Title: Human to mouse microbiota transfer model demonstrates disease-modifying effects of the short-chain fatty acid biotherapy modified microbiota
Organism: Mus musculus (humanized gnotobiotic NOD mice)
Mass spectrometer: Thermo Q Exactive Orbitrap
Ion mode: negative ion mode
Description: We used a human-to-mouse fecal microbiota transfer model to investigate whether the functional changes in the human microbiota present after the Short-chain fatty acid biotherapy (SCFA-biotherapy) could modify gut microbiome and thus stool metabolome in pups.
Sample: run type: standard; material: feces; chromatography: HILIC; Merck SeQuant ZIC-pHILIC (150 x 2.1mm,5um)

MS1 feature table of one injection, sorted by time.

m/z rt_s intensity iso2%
132.0747 374 6.8e4 -
313.9093 375 6.5e4 -
121.0406 376 3.7e4 -
426.8595 377 3.4e4 -
96.9696 379 2.0e5 -
135.9709 381 7.0e4 -
123.0563 381 5.9e4 -
111.0564 382 5.3e4 -
185.9712 382 3.5e4 -
489.3028 384 1.9e5 -
320.8964 385 4.5e4 -
223.0977 386 1.1e5 -
221.1334 386 1.0e5 -
742.5004 386 4.0e4 -
513.0728 387 6.4e4 -
121.0376 388 6.2e4 -
408.1312 388 3.2e4 -
473.0803 389 1.3e5 -
429.1167 389 6.7e4 -
123.0334 389 3.5e4 -
535.2874 390 1.5e5 -
407.1087 390 1.5e5 -
143.0862 390 1.0e5 -
451.0989 390 7.4e4 -
699.4780 390 5.2e4 -
411.1060 390 4.7e4 -
436.9734 390 4.0e4 -
533.2527 391 9.1e4 -
579.0449 391 7.3e4 -
121.0161 391 6.2e4 -
162.0560 391 3.7e4 -
282.2523 391 3.2e4 -
158.9442 391 3.2e4 -
96.9697 391 1.9e5 -
288.1565 391 1.0e5 -
557.0623 391 4.6e4 -
309.1723 391 4.4e4 -
261.1370 391 3.5e4 -
238.9131 391 3.3e4 -
474.0837 391 3.2e4 -
347.1492 392 1.9e5 -
531.2548 392 9.7e4 -
279.2331 392 3.4e4 -
490.3056 393 6.5e4 -
265.1476 394 7.6e4 -
160.0349 394 5.9e4 -
715.4712 394 4.6e4 -
162.1018 394 3.2e4 -
222.1581 395 4.8e4 -
156.0665 395 3.8e4 -
132.9294 395 3.3e4 -
177.0192 396 2.0e5 -
473.3104 396 9.9e4 -
113.0244 396 3.8e4 -
295.1819 396 3.5e4 -
221.0820 397 9.7e4 -
130.9311 397 7.6e4 -
103.9988 397 7.1e4 -
136.0517 398 1.5e5 -
121.0517 398 1.5e5 -
132.0566 398 1.5e5 -
172.9579 398 1.4e5 -
171.0664 398 1.1e5 -
120.0567 398 9.4e4 -
150.0674 398 7.6e4 -
124.0516 398 6.7e4 -
233.1030 399 6.9e4 -
101.9889 399 4.3e4 -
230.9361 399 3.4e4 -
155.0350 399 3.4e4 -
111.0199 399 3.3e4 -
152.0716 400 1.3e5 -
235.1213 400 1.2e5 -
679.5023 400 8.8e4 -
101.0243 400 8.1e4 -
204.1241 400 5.1e4 -
495.2920 400 4.4e4 -
172.0405 401 1.3e5 -
152.9972 401 5.6e4 -
160.0619 402 1.7e5 -
143.0714 402 1.6e5 -
190.0509 402 1.0e5 -
199.0975 403 1.3e5 -
312.0111 403 1.2e5 -
161.0372 404 1.8e5 -
99.0451 404 1.3e5 -
100.9821 404 1.2e5 -
87.0450 404 1.1e5 -
205.1595 404 1.4e5 -
228.2050 405 1.5e5 -
182.0223 405 1.2e5 -
182.9312 405 1.1e5 -
238.1277 405 8.4e4 -
456.8334 406 1.5e5 -
250.0363 406 1.4e5 -
132.0213 406 9.1e4 -
431.0573 406 9.1e4 -
119.0348 406 8.1e4 -
92.0652 406 6.7e4 -
235.1703 407 1.4e5 -
426.2857 407 1.0e5 -
145.9835 407 1.0e5 -
168.0498 408 1.1e5 -
284.9132 408 8.2e4 -
117.4740 408 7.7e4 -
453.3345 409 9.1e4 -
364.1614 410 1.7e5 -
131.0707 410 1.0e5 -
221.0817 411 9.1e4 -
145.0445 413 1.0e5 -
347.0141 413 8.9e4 -
370.9979 413 8.8e4 -
634.0831 413 8.8e4 -
151.0032 413 8.0e4 -
381.2036 413 7.7e4 -
124.0015 413 7.5e4 -
115.0400 413 5.5e4 -
137.0460 414 1.6e5 -
369.0225 414 1.4e5 -
165.0193 414 7.4e4 -
211.0611 415 1.1e5 -
313.9100 415 7.4e4 -
171.0667 415 1.8e5 -
157.0512 415 1.8e5 -
364.9664 416 1.4e5 -
350.0407 416 1.3e5 -
366.9636 416 1.2e5 -
348.0580 418 8.7e4 -
164.0353 419 1.3e5 -
105.0556 419 1.1e5 -
186.1137 419 9.5e4 -
316.0188 419 6.9e4 -
211.0247 419 6.2e4 -
189.9427 419 5.9e4 -
290.0284 419 4.6e4 -
461.9735 420 6.8e4 -
151.0400 421 1.9e5 -
188.0943 421 9.4e4 -
303.9844 421 7.4e4 -
143.0349 421 6.1e4 -
250.0468 421 6.1e4 -
146.0247 421 5.5e4 -
138.9414 422 9.0e4 -
188.9304 422 4.8e4 -
144.0818 423 1.2e5 -
137.0431 423 9.8e4 -
356.0102 423 8.7e4 -
633.9079 423 6.0e4 -
85.9995 423 4.2e4 -
527.9451 424 9.1e4 -
107.0361 424 6.8e4 -
226.0270 424 6.7e4 -
370.9979 424 6.5e4 -
124.0015 424 6.3e4 -
383.0179 424 4.4e4 -
137.0065 425 1.2e5 -
284.9704 425 9.1e4 -
421.9813 425 8.3e4 -
226.1086 425 4.9e4 -
453.3343 426 9.5e4 -
679.5011 426 7.3e4 -
233.1546 426 6.9e4 -
238.1275 426 5.9e4 -
91.0969 426 4.8e4 -
190.0509 426 4.0e4 -
178.0345 427 1.6e5 -
100.9884 427 5.9e4 -
462.0861 428 8.9e4 -
358.4432 428 6.8e4 -
99.0087 428 2.0e5 -
198.0204 428 8.1e4 -
119.0349 428 7.3e4 -
260.0215 428 5.3e4 -
117.0193 428 3.7e4 -
419.8736 428 3.6e4 -
171.0663 430 8.9e4 -
288.8958 432 5.5e4 -
241.2171 432 4.9e4 -
173.0453 432 3.6e4 -
227.0925 432 3.4e4 -
130.0873 433 3.3e4 -
269.2490 433 3.3e4 -
277.1448 433 3.2e4 -
125.0356 434 9.8e4 -
97.0405 434 3.3e4 -
207.9536 435 3.4e4 -
109.0406 436 1.1e5 -
91.0300 436 4.9e4 -
111.0563 436 3.5e4 -
120.0568 436 3.4e4 -
110.0247 437 3.5e4 -
298.6917 438 5.8e4 -
150.0560 438 5.2e4 -
185.6074 438 4.2e4 -
456.8609 438 3.8e4 -
316.1454 439 1.2e5 -
312.0111 439 1.1e5 -
734.7328 439 3.5e4 -
372.8774 442 3.5e4 -
640.7757 442 3.3e4 -
285.0669 443 1.1e5 -
145.0868 444 3.5e4 -
88.0484 444 5.1e4 -
188.9480 444 3.7e4 -
377.9823 445 1.0e5 -
250.1447 445 7.8e4 -
258.9092 445 4.0e4 -
156.0667 445 3.9e4 -
568.8321 445 3.6e4 -
393.2004 445 3.3e4 -
87.0478 445 3.2e4 -
284.9866 446 8.5e4 -
473.3102 446 8.3e4 -
285.0835 446 6.9e4 -
213.0770 446 5.2e4 -
450.8425 446 4.2e4 -
220.9361 446 3.5e4 -
193.0201 446 3.3e4 -
373.8845 446 3.2e4 -
193.0323 447 5.7e4 -
368.8694 447 4.9e4 -
170.9968 447 4.5e4 -
303.0408 447 4.3e4 -
485.8465 447 3.7e4 -
223.7983 447 3.4e4 -
137.0203 448 1.1e5 -
290.0292 448 6.7e4 -
137.0124 448 5.5e4 -
107.9341 448 5.0e4 -
135.9710 448 4.5e4 -
611.9537 448 4.0e4 -
149.0607 449 6.9e4 -
336.8986 449 5.6e4 -
120.0454 449 3.8e4 -
91.0399 449 3.6e4 -
417.9750 450 8.6e4 -
292.1918 450 5.8e4 -
153.0921 450 3.6e4 -
366.8440 450 3.5e4 -
298.1899 451 1.0e5 -
91.0220 451 1.0e5 -
207.9450 452 1.1e5 -
214.8327 452 6.0e4 -
246.9426 452 4.4e4 -
402.8715 452 3.7e4 -
249.0517 453 1.1e5 -
116.0504 453 9.9e4 -
358.1981 453 9.6e4 -
140.0504 453 7.5e4 -
350.1460 453 6.4e4 -
117.0344 453 4.2e4 -
201.0768 453 4.1e4 -
144.0456 453 3.8e4 -
186.0698 454 1.4e5 -
186.0205 454 8.1e4 -
147.0663 454 8.0e4 -
597.3858 454 7.3e4 -
206.9113 454 4.4e4 -
152.0716 454 3.6e4 -
135.0453 454 3.2e4 -
237.1126 455 3.6e4 -
186.0888 456 1.5e5 -
186.0786 456 1.4e5 -
273.9171 456 5.3e4 -
198.9542 456 4.8e4 -
227.0920 456 4.7e4 -
144.0665 456 3.2e4 -
301.0714 457 4.4e4 -
699.4789 457 3.9e4 -
111.0199 457 3.3e4 -
299.0195 458 1.9e5 -
220.1787 458 5.5e4 -
432.8151 458 4.9e4 -
220.9363 458 4.1e4 -
173.0456 458 3.4e4 -
295.9067 459 4.9e4 -
272.0186 459 4.8e4 -
135.9708 459 4.0e4 -
123.9887 459 3.9e4 -
840.6953 460 5.7e4 -
121.0408 460 4.0e4 -
233.0665 461 1.5e5 -
229.1445 461 1.0e5 -
562.7974 461 7.0e4 -
364.0308 461 5.9e4 -
114.0686 461 4.9e4 -
188.9307 461 4.6e4 -
178.5955 462 1.7e5 -
288.8972 462 3.5e4 -
168.9995 463 1.4e5 -
302.0068 463 4.6e4 -
185.0219 464 8.5e4 -
163.0950 464 5.9e4 -
117.0344 464 5.2e4 -
326.8512 464 4.1e4 -
502.9135 464 4.0e4 -
589.9091 465 5.6e4 -
222.1580 465 5.5e4 -
212.8347 465 5.5e4 -
372.8783 465 4.0e4 -
170.0823 466 5.7e4 -
327.0879 466 5.5e4 -
309.1720 466 4.3e4 -
122.9631 466 3.9e4 -
164.0365 467 1.2e5 -
419.8732 467 6.0e4 -
393.2004 467 5.9e4 -
218.0455 467 4.7e4 -
135.0452 467 3.9e4 -
261.1370 467 3.5e4 -
127.0400 467 3.4e4 -
247.0219 467 3.3e4 -
379.8812 468 6.8e4 -
334.8763 468 4.6e4 -
402.8715 468 4.1e4 -
761.4745 469 4.4e4 -
386.2374 469 3.6e4 -
116.9284 470 1.8e5 -
105.9358 470 1.7e5 -
109.0406 470 1.5e5 -
163.0671 470 1.3e5 -
107.0361 470 9.8e4 -
259.1550 470 4.4e4 -
91.0301 470 4.1e4 -
111.0563 470 3.6e4 -
98.0246 470 3.5e4 -
163.0586 471 1.8e5 -
103.0148 471 3.8e4 -
272.0182 471 3.4e4 -
188.9313 472 3.5e4 -
131.0356 472 7.9e4 -
483.9445 472 6.8e4 -
170.1016 472 4.5e4 -
120.0573 472 4.2e4 -
742.4997 472 3.7e4 -
190.0509 472 3.4e4 -
211.0513 473 5.6e4 -
120.0333 473 3.8e4 -
353.8890 473 3.2e4 -
284.9885 474 4.4e4 -
139.0402 474 3.4e4 -
418.8412 475 4.0e4 -
154.9422 475 3.8e4 -
181.0619 476 7.2e4 -
179.0974 477 3.4e4 -
123.0215 478 3.3e4 -
395.0672 479 1.5e5 -
285.0282 479 1.4e5 -
397.9672 479 7.4e4 -
142.0509 479 4.4e4 -
386.2369 479 3.9e4 -
138.0559 480 1.4e5 -
227.1525 480 9.0e4 -
165.1283 480 8.9e4 -
167.0541 480 8.0e4 -
227.1661 480 7.1e4 -
113.0733 480 6.6e4 -
153.0921 480 5.4e4 -
146.0246 480 3.8e4 -
181.1234 480 3.7e4 -
122.0660 480 3.7e4 -
411.0408 480 3.5e4 -
438.9406 480 3.5e4 -
139.0764 481 1.5e5 -
533.2528 481 1.0e5 -
439.0570 481 8.7e4 -
333.0933 481 7.4e4 -
480.9282 481 4.1e4 -
455.0255 481 3.9e4 -
503.9319 481 3.6e4 -
517.0045 481 3.5e4 -
535.2887 482 1.5e5 -
741.4985 482 1.5e5 -
567.0030 482 1.3e5 -
672.9667 482 6.7e4 -
427.9453 482 5.8e4 -
180.0302 482 5.8e4 -
394.9602 482 5.4e4 -
714.4750 482 5.2e4 -
537.2877 482 5.1e4 -
188.9480 482 3.4e4 -
209.1183 483 6.9e4 -
450.9498 483 6.8e4 -
371.0487 483 4.1e4 -
108.0454 483 3.3e4 -
501.0311 484 1.3e5 -
531.2546 484 9.8e4 -
113.0692 484 8.5e4 -
227.0928 484 8.5e4 -
430.9531 484 6.6e4 -
113.0488 484 5.8e4 -
477.0131 484 5.7e4 -
265.0846 484 4.7e4 -
127.0764 484 4.4e4 -
560.9893 484 4.3e4 -
778.9295 484 3.7e4 -
196.9106 484 3.5e4 -
582.9768 484 3.5e4 -
111.0199 484 3.3e4 -
606.9952 485 5.6e4 -
